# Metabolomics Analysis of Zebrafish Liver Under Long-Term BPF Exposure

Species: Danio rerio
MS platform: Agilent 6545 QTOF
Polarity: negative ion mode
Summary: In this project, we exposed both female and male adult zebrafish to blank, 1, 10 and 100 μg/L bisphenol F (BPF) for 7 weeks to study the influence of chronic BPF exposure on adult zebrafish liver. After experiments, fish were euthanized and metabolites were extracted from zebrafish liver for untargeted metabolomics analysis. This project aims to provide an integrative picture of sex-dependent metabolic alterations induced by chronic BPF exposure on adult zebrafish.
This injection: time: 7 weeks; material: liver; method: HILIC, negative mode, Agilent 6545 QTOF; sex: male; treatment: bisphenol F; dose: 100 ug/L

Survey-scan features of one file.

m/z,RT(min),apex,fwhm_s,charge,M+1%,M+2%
101.0,7.21,1.1e3,9,-,-,-
145.0,7.23,4.4e3,9,1,7,-
188.0,7.24,5.7e2,12,-,-,-
606.1,7.31,5.9e3,8,1,15,-
210.0,7.34,1.3e3,6,-,-,-
347.0,7.36,2.9e3,8,1,12,-
229.0,7.37,5.4e2,12,-,-,-
426.0,7.41,3.1e3,9,1,12,-
613.1,7.41,5.8e2,7,-,-,-
503.2,7.42,3.9e3,19,1,21,-
341.1,7.44,1.9e3,20,-,-,-
161.0,7.44,1.4e3,20,-,-,-
443.1,7.44,3.7e2,16,-,-,-
425.1,7.44,3.7e2,17,-,-,-
399.0,7.46,1.6e3,6,-,-,-
333.1,7.49,1.2e3,8,-,-,-
601.1,7.49,6.4e2,8,-,-,-
79.0,7.54,1.2e3,27,-,-,-
140.0,7.54,5.6e2,11,-,-,-
97.0,7.56,4.3e3,18,-,-,-
71.0,7.56,8.3e2,14,-,-,-
194.9,7.56,6.6e2,13,-,-,-
115.0,7.57,4.3e3,14,-,-,-
89.0,7.57,7.9e2,16,-,-,-
133.0,7.59,9.0e4,12,1,3,2
153.0,7.59,1.4e3,9,-,-,-
207.0,7.59,1.2e3,9,-,-,-
231.0,7.59,5.0e2,8,-,-,-
175.0,7.59,4.2e2,17,-,-,-
357.0,7.62,4.9e2,7,-,-,-
115.1,7.62,3.8e2,18,-,-,-
259.0,7.66,2.0e3,15,-,-,-
91.0,7.66,1.9e3,9,-,-,-
237.0,7.69,4.0e2,23,-,-,-
163.0,7.79,2.7e3,25,-,-,-
289.0,7.79,1.9e3,8,-,-,-
91.0,7.81,1.5e3,4,-,-,-
221.1,7.81,7.9e2,10,-,-,-
565.1,7.82,3.1e3,8,1,15,-
665.2,7.89,2.6e3,17,1,24,-
194.9,7.94,9.8e2,30,-,-,-
173.0,7.94,7.7e2,10,-,-,-
362.1,7.94,6.1e2,7,-,-,-
169.0,7.97,1.1e4,9,1,4,4
149.0,7.99,5.6e2,14,-,-,-
185.0,8.02,3.0e3,8,-,-,-
263.0,8.02,7.2e2,7,-,-,-
528.0,8.02,4.0e2,16,-,-,-
519.1,8.05,4.5e2,4,-,-,-
506.0,8.07,4.3e3,17,1,11,-
259.0,8.07,4.0e3,8,1,8,-
357.0,8.09,2.8e3,7,-,-,-
91.0,8.10,1.7e3,7,-,-,-
283.0,8.14,7.7e2,19,-,-,-
270.9,8.15,1.1e3,11,-,-,-
139.0,8.15,9.7e2,9,-,-,-
91.0,8.17,1.6e3,6,-,-,-
252.9,8.17,7.3e2,11,-,-,-
196.9,8.19,1.5e3,5,-,-,-
173.0,8.20,5.5e2,10,-,-,-
84.0,8.22,5.0e3,510,-,-,-
174.9,8.24,1.6e3,18,-,-,-
97.0,8.27,4.6e4,14,1,1,4
194.9,8.27,3.6e4,9,1,1,8
80.0,8.27,9.7e2,13,-,-,-
264.9,8.32,5.5e3,7,-,-,-
176.9,8.32,9.3e2,6,-,-,-
371.5,8.32,7.2e2,9,-,-,-
79.0,8.34,1.6e3,10,-,-,-
744.1,8.34,7.3e2,8,-,-,-
167.0,8.35,4.2e3,9,-,-,-
89.0,8.39,2.9e3,17,-,-,-
270.9,8.39,9.9e2,7,-,-,-
245.0,8.39,8.8e2,7,-,-,-
163.0,8.42,1.4e3,10,-,-,-
116.9,8.44,1.1e3,33,-,-,-
194.9,8.45,1.3e3,29,-,-,-
189.0,8.50,2.7e3,9,-,-,-
611.1,8.57,1.0e3,9,-,-,-
305.1,8.59,3.9e2,4,-,-,-
91.0,8.60,1.7e3,24,-,-,-
83.0,8.62,6.4e2,27,-,-,-
173.0,8.68,1.7e3,25,-,-,-
77.0,8.68,4.8e2,46,-,-,-
96.0,8.72,4.3e2,42,-,-,-
119.0,8.85,1.8e3,58,-,-,-
188.9,8.92,4.0e2,11,-,-,-
91.0,8.97,1.8e3,13,-,-,-
101.0,8.98,5.3e3,14,-,-,-
579.0,9.02,7.0e2,9,-,-,-
75.0,9.12,4.7e2,7,-,-,-
117.0,9.13,1.7e4,11,-,-,-
161.0,9.13,5.3e3,11,-,-,-
198.9,9.13,1.4e3,8,-,-,-
119.0,9.13,1.2e3,10,-,-,-
154.9,9.13,1.0e3,7,-,-,-
236.9,9.13,4.9e2,5,-,-,-
73.0,9.15,5.2e3,11,-,-,-
220.9,9.15,8.7e2,9,-,-,-
163.0,9.15,3.6e2,6,-,-,-
182.9,9.17,2.0e3,13,-,-,-
138.9,9.18,2.3e3,13,-,-,-
204.9,9.22,8.9e2,10,-,-,-
101.0,9.23,1.2e4,14,-,-,-
145.0,9.23,2.3e3,17,-,-,-
167.0,9.25,1.5e3,11,-,-,-
188.9,9.25,6.3e2,13,-,-,-
85.0,9.25,3.9e2,8,-,-,-
123.0,9.26,2.5e3,11,-,-,-
91.0,9.26,1.7e3,9,-,-,-
91.0,9.35,1.6e3,5,-,-,-
145.1,9.36,7.9e2,11,-,-,-
173.1,9.46,1.3e3,10,-,-,-
320.1,9.50,9.0e2,9,-,-,-
77.0,9.61,4.5e2,179,-,-,-
91.0,9.66,1.8e3,33,-,-,-
194.9,9.80,5.6e2,85,-,-,-
96.0,9.93,3.8e2,151,-,-,-
173.0,9.94,1.3e3,88,-,-,-
238.9,10.18,3.9e2,7,-,-,-
104.0,10.61,9.3e2,232,-,-,-
293.2,10.67,4.8e2,67,-,-,-
133.0,10.77,4.6e2,199,-,-,-
293.2,11.09,3.7e2,27,-,-,-
107.9,11.24,3.8e2,4,-,-,-
191.0,11.75,1.2e3,211,-,-,-
89.0,11.82,4.5e2,43,-,-,-
89.0,12.81,4.1e2,87,-,-,-
97.0,13.59,9.6e2,141,-,-,-
175.0,13.89,5.9e3,285,-,-,-
156.9,13.96,9.7e2,232,-,-,-
96.0,15.96,3.7e2,8,-,-,-
293.2,16.00,5.2e2,20,-,-,-
283.3,16.00,4.2e2,7,-,-,-
337.9,16.01,3.7e3,5,-,-,-
91.0,16.01,2.2e3,362,-,-,-
173.0,16.01,1.8e3,6,-,-,-
560.9,16.01,1.7e3,5,-,-,-
105.9,16.01,6.3e2,67,-,-,-
249.0,16.03,5.4e4,5,-,-,-
119.0,16.08,4.2e4,6,1,4,-
966.0,16.08,6.9e3,10,1,16,-
183.0,16.10,3.6e2,5,-,-,-
119.0,16.61,1.5e4,5,-,-,-
119.0,16.66,1.6e4,5,-,-,-
119.0,16.75,1.5e4,9,-,-,-
119.0,16.93,1.4e4,5,-,-,-
119.0,16.98,1.4e4,4,-,-,-
491.0,17.05,3.7e2,106,-,-,-
119.0,17.06,1.4e4,4,-,-,-
119.0,17.11,1.4e4,5,-,-,-
196.0,17.23,3.7e2,82,-,-,-
119.0,17.31,1.4e4,10,-,-,-
119.0,17.38,1.4e4,12,-,-,-
325.0,17.40,3.6e2,38,-,-,-
119.0,17.91,1.4e4,12,-,-,-
119.0,18.13,1.4e4,8,-,-,-
119.0,18.30,1.3e4,15,-,-,-
119.0,18.53,1.4e4,9,-,-,-
119.0,18.73,1.3e4,8,-,-,-
119.0,18.92,1.3e4,11,-,-,-
119.0,19.13,1.3e4,18,-,-,-
119.0,19.35,1.3e4,11,-,-,-
119.0,19.50,1.3e4,4,-,-,-
119.0,19.62,1.3e4,52,-,-,-
246.0,19.67,4.2e2,187,-,-,-
129.0,20.25,4.0e2,11,-,-,-
119.0,20.52,1.3e4,9,-,-,-
95.0,21.05,4.0e2,10,-,-,-
85.0,21.44,4.6e2,36,-,-,-
119.0,21.54,1.3e4,32,-,-,-
95.0,21.72,3.7e2,80,-,-,-
119.0,21.80,1.3e4,4,-,-,-
119.0,21.90,1.3e4,11,-,-,-
491.0,22.17,3.9e2,57,-,-,-
119.0,22.24,1.3e4,22,-,-,-
119.0,22.44,1.3e4,12,-,-,-
119.0,22.64,1.3e4,8,-,-,-
119.0,22.77,1.3e4,8,-,-,-
119.0,22.92,1.3e4,27,-,-,-
